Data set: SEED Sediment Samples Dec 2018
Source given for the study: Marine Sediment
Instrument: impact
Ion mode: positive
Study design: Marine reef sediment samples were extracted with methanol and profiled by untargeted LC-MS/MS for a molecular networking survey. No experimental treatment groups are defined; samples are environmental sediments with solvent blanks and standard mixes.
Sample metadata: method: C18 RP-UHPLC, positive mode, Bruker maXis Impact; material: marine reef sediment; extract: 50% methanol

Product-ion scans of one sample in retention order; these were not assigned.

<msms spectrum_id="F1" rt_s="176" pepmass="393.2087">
<m_z>149.0198 297.4953 317.4965 393.2114</m_z>
<height>5 5 5 100</height>
</msms>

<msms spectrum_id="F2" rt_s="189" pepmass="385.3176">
<m_z>100.1110 113.1087 114.0905 196.1683 209.1642 210.1476 213.1969 214.1986 223.1433 226.1924 227.1779 322.2469 323.2557 340.2606 341.2644</m_z>
<height>17 5 8 31 8 10 52 8 7 10 6 61 10 100 23</height>
</msms>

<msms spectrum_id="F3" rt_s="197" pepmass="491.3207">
<m_z>489.3027 491.3210</m_z>
<height>13 100</height>
</msms>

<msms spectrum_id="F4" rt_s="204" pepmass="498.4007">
<m_z>96.0778 114.0919 115.0947 209.1631 210.1680 226.1915 227.1746 228.1600 229.1625 321.2613 322.2480 323.2523 324.2552 339.2748 340.2634 341.2666 417.3205 435.3328 436.3341 437.3448 453.3438 454.3452 455.3478 495.2834</m_z>
<height>2 10 4 18 3 13 5 15 2 2 34 7 2 8 5 3 2 91 14 4 100 37 3 6</height>
</msms>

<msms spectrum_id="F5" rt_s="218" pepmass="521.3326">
<m_z>521.2519 521.3314</m_z>
<height>5 100</height>
</msms>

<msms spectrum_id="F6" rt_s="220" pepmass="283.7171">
<m_z>79.0539 96.0801 113.1062 114.0906 115.0946 209.1643 226.1903 227.1761 228.1595</m_z>
<height>2 12 8 100 5 15 4 4 5</height>
</msms>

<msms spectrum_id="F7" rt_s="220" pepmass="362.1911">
<m_z>178.8947 185.1331 362.1916</m_z>
<height>15 21 100</height>
</msms>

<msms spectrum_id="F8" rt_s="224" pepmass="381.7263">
<m_z>80.0536 89.0597 133.0860 144.0813 177.1137 189.0435 196.0806 233.0695</m_z>
<height>42 100 87 50 54 49 83 99</height>
</msms>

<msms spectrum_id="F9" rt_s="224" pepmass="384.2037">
<m_z>133.0869 384.2044</m_z>
<height>18 100</height>
</msms>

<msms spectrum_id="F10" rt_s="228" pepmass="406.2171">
<m_z>133.0853 177.1118 251.0871 403.7115 406.2183</m_z>
<height>27 10 9 11 100</height>
</msms>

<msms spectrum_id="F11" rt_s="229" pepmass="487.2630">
<m_z>133.0858 187.0970 265.0818 330.7946 393.2064 405.2085 484.2527 484.7533 487.2619</m_z>
<height>6 4 6 4 7 5 17 12 100</height>
</msms>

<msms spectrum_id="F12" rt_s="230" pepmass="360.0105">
<m_z>96.0810 237.1457 246.1482 272.1878 285.1802 293.1926 293.6853 294.1855 295.6754 341.2209 350.2281 350.7311 351.2284</m_z>
<height>27 61 28 25 29 20 100 33 13 40 75 21 26</height>
</msms>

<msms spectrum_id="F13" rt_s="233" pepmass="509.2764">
<m_z>89.0590 124.9335 159.1166 333.1772 349.1818 506.2654 506.7718 507.2685 509.2740</m_z>
<height>5 3 4 4 4 9 8 6 100</height>
</msms>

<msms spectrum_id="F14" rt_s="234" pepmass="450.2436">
<m_z>114.0923 189.0430 336.2314 447.2311 447.7393 450.2443</m_z>
<height>5 6 5 8 5 100</height>
</msms>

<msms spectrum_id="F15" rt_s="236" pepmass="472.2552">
<m_z>89.0588 133.0854 166.0901 177.1138 221.1351 469.2433 469.7523 472.2550</m_z>
<height>5 6 5 5 2 4 4 100</height>
</msms>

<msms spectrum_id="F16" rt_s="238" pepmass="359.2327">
<m_z>187.0996 196.1025 209.1648 228.1369 237.1412 246.1495 259.1436 269.1750 278.1844 279.1791 287.6865 292.2374 300.1791 300.6958 309.7131 310.7158 314.2076 323.2096 323.7141 332.2156 332.7182 334.2241 341.2231 341.7249 342.2255 350.2279 350.7289 359.2319</m_z>
<height>2 4 3 6 8 3 3 3 4 2 3 3 3 4 3 2 2 6 3 12 6 2 27 15 2 47 16 100</height>
</msms>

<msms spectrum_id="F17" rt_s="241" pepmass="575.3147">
<m_z>572.3031 573.3033 575.3151</m_z>
<height>6 6 100</height>
</msms>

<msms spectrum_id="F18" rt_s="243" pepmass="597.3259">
<m_z>89.0583 481.2579 525.2870 594.3216 594.8230 595.3141 597.3283</m_z>
<height>3 4 4 5 5 5 100</height>
</msms>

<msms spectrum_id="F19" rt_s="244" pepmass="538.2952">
<m_z>111.0800 123.0758 133.0847 144.0747 246.9332 256.9404 290.9608 535.2792 538.2949</m_z>
<height>2 2 4 3 2 2 2 2 100</height>
</msms>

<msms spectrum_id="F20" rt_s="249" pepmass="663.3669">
<m_z>481.2458 569.3062 622.0282 660.3640 660.8672 663.3687</m_z>
<height>3 3 10 7 4 100</height>
</msms>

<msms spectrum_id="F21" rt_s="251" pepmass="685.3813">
<m_z>133.0870 525.2858 526.2961 569.3184 682.3715 682.8784 685.3795</m_z>
<height>3 5 3 4 4 7 100</height>
</msms>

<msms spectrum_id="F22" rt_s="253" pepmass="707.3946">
<m_z>393.2043 644.0115 704.3845 707.3913</m_z>
<height>5 13 6 100</height>
</msms>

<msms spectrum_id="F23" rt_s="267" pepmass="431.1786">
<m_z>124.9366 185.1140 287.0625 288.0660 375.1174 425.1628 431.1781</m_z>
<height>14 4 12 1 1 1 100</height>
</msms>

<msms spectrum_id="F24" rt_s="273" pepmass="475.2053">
<m_z>111.0430 124.9364 185.1123 229.1401 287.0623 331.0898 459.2497 475.2029</m_z>
<height>3 12 3 10 6 5 3 100</height>
</msms>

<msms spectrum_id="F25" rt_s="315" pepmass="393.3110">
<m_z>123.1172 231.2084 266.2482 267.2515 291.2046 375.2975 376.3065 393.3092</m_z>
<height>6 14 100 16 5 62 10 47</height>
</msms>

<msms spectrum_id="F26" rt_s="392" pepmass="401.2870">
<m_z>115.9583 296.2948 297.2954 401.2870</m_z>
<height>4 34 9 100</height>
</msms>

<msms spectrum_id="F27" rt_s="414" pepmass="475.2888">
<m_z>128.9539 227.1997 228.2059 473.3415 475.2872</m_z>
<height>2 23 4 3 100</height>
</msms>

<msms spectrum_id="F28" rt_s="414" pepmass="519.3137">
<m_z>227.1998 228.2042 453.7752 517.3726 519.3134</m_z>
<height>9 6 5 9 100</height>
</msms>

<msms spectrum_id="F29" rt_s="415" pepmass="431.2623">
<m_z>90.9770 227.1988 429.2883 429.3220 431.2628</m_z>
<height>14 41 13 32 100</height>
</msms>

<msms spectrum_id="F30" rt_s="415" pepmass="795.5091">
<m_z>795.5084</m_z>
<height>100</height>
</msms>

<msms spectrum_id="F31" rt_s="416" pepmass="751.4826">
<m_z>751.4819</m_z>
<height>100</height>
</msms>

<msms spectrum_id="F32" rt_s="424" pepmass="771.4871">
<m_z>158.9646 200.9522 226.9479 771.4877</m_z>
<height>3 5 7 100</height>
</msms>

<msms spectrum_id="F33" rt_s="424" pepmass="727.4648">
<m_z>158.9647 216.9243 727.4597</m_z>
<height>2 4 100</height>
</msms>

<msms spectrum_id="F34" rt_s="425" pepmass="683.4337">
<m_z>140.0717 158.9656 683.4333</m_z>
<height>2 3 100</height>
</msms>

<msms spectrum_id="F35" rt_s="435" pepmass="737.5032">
<m_z>90.9730 200.9525 216.9247 735.4471 737.5018</m_z>
<height>5 8 8 5 100</height>
</msms>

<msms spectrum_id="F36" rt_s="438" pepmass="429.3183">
<m_z>90.9758 158.9642 311.2950 312.2985 429.3192</m_z>
<height>1 1 29 6 100</height>
</msms>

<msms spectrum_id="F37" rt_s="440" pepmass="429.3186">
<m_z>90.9749 158.9648 311.2935 312.2968 429.3187</m_z>
<height>6 5 100 18 83</height>
</msms>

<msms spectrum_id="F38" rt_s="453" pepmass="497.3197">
<m_z>90.9776 158.9650 495.2895 497.3191</m_z>
<height>4 7 2 100</height>
</msms>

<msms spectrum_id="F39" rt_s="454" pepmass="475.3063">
<m_z>200.9501 472.3055 475.3061</m_z>
<height>3 2 100</height>
</msms>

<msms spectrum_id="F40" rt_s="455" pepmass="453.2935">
<m_z>103.0748 453.2918</m_z>
<height>4 100</height>
</msms>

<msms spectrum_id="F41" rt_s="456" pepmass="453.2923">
<m_z>453.2924</m_z>
<height>100</height>
</msms>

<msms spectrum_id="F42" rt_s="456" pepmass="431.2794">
<m_z>90.9757 158.9640 226.9515 311.2953 429.3218 431.2790</m_z>
<height>8 10 4 7 4 100</height>
</msms>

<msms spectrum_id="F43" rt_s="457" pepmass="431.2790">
<m_z>90.9774 158.9623 226.9508 311.2946 431.2788</m_z>
<height>26 26 13 17 100</height>
</msms>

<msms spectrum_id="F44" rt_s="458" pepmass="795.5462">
<m_z>795.4016 795.5445</m_z>
<height>1 100</height>
</msms>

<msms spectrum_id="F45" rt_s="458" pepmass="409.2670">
<m_z>89.0581 409.2679</m_z>
<height>27 100</height>
</msms>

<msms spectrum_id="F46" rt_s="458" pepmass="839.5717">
<m_z>90.9765 158.9637 200.9486 226.9494 362.9267 430.9110 839.5723</m_z>
<height>7 5 6 15 6 8 100</height>
</msms>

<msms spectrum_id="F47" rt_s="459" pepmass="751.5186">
<m_z>226.9496 751.5189</m_z>
<height>1 100</height>
</msms>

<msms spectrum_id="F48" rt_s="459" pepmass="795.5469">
<m_z>140.0686 158.9645 200.9566 226.9508 795.5447</m_z>
<height>1 1 1 1 100</height>
</msms>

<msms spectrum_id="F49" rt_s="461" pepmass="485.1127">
<m_z>485.1121</m_z>
<height>100</height>
</msms>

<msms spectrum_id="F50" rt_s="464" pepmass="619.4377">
<m_z>287.9475 289.9410 329.9589 331.9553 351.9647 373.9650 393.9733 413.9761 415.9739 455.9875 457.9840 475.9934 477.9878 540.0073 541.0145 558.0159 619.4390</m_z>
<height>1 1 1 1 1 1 2 2 2 3 1 4 4 12 1 4 100</height>
</msms>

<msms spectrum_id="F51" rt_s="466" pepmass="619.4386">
<m_z>269.9360 287.9472 289.9418 290.9285 311.9485 329.9563 331.9522 351.9634 353.9560 393.9708 413.9772 415.9714 455.9873 457.9849 475.9937 477.9868 540.0049 541.0107 558.0172 559.0161 619.4391</m_z>
<height>1 1 1 1 1 1 1 1 1 2 2 2 3 1 3 4 11 1 4 1 100</height>
</msms>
